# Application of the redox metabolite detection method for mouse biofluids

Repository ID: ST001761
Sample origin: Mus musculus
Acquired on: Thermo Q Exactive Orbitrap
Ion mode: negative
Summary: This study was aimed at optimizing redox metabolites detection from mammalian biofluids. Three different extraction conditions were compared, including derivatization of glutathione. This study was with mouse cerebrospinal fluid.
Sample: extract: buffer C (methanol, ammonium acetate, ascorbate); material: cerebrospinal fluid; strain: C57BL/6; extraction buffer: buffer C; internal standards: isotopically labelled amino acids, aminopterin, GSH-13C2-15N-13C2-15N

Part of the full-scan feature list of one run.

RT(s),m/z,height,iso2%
614,361.018,5.2e4,-
614,147.019,4.4e4,-
614,439.014,3.8e4,-
614,146.976,3.5e4,-
614,653.024,3.5e4,-
614,112.999,3.1e4,-
614,424.055,3.1e4,-
614,315.034,2.9e4,-
614,405.016,2.9e4,-
614,397.044,2.7e4,-
614,225.186,2.6e4,-
614,397.061,2.0e4,-
617,294.993,2.2e5,-
617,251.017,1.9e5,-
617,147.024,1.7e5,-
617,103.004,1.6e5,-
617,116.983,1.5e5,-
617,399.042,1.3e5,-
617,337.041,1.2e5,-
617,417.053,1.0e5,-
617,313.004,9.9e4,-
617,118.999,9.1e4,-
617,426.006,9.0e4,-
617,440.998,8.5e4,-
617,427.011,6.8e4,-
617,521.993,5.7e4,-
617,379.033,5.5e4,-
617,173.026,5.5e4,-
617,355.052,5.0e4,-
617,231.000,4.7e4,-
617,293.997,4.5e4,-
617,164.981,4.4e4,-
617,422.988,4.0e4,-
617,439.034,3.6e4,-
617,137.024,3.5e4,-
617,234.158,3.4e4,-
617,421.004,3.0e4,-
617,118.023,3.0e4,-
617,111.020,2.8e4,-
617,312.008,2.7e4,-
617,127.897,2.6e4,-
617,239.202,2.5e4,-
617,413.015,2.5e4,-
617,374.989,2.3e4,-
617,518.975,2.2e4,-
617,282.994,2.0e4,-
618,300.042,2.1e4,-
619,421.024,1.1e5,89
619,134.047,5.1e4,-
619,851.062,4.5e4,-
619,124.040,3.5e4,-
619,113.013,2.9e4,-
619,286.978,2.3e4,-
619,168.954,2.3e4,-
619,351.038,2.2e4,-
619,415.037,2.1e4,-
621,129.025,7.6e4,-
621,372.971,6.2e4,-
621,155.108,6.1e4,-
621,381.005,4.3e4,-
621,93.018,3.6e4,-
621,407.006,2.4e4,-
621,127.040,2.3e4,-
621,310.988,2.2e4,-
621,468.959,2.2e4,-
621,359.011,2.2e4,-
621,153.092,2.2e4,-
622,377.017,1.4e5,-
622,395.028,8.1e4,-
622,393.012,2.8e4,-
622,394.031,2.7e4,-
623,177.004,1.2e5,-
623,91.040,3.4e4,-
623,376.021,3.4e4,-
623,254.221,2.7e4,-
624,341.073,3.3e4,-
625,247.031,1.2e5,-
625,275.125,9.4e4,-
625,200.020,4.9e4,-
625,388.972,3.5e4,-
625,106.023,3.4e4,-
625,111.045,2.7e4,-
625,389.986,2.3e4,-
625,369.032,2.2e4,-
627,426.937,6.9e4,-
627,275.013,4.9e4,-
627,570.998,3.9e4,-
627,245.971,2.9e4,-
627,539.025,2.3e4,-
628,306.985,1.6e5,10
628,169.992,8.6e4,-
628,257.981,7.7e4,-
628,252.994,6.6e4,-
628,365.975,6.2e4,-
628,201.021,5.4e4,-
628,168.013,4.8e4,-
628,362.993,4.2e4,-
628,102.056,4.1e4,-
628,198.004,3.7e4,-
628,392.986,3.6e4,-
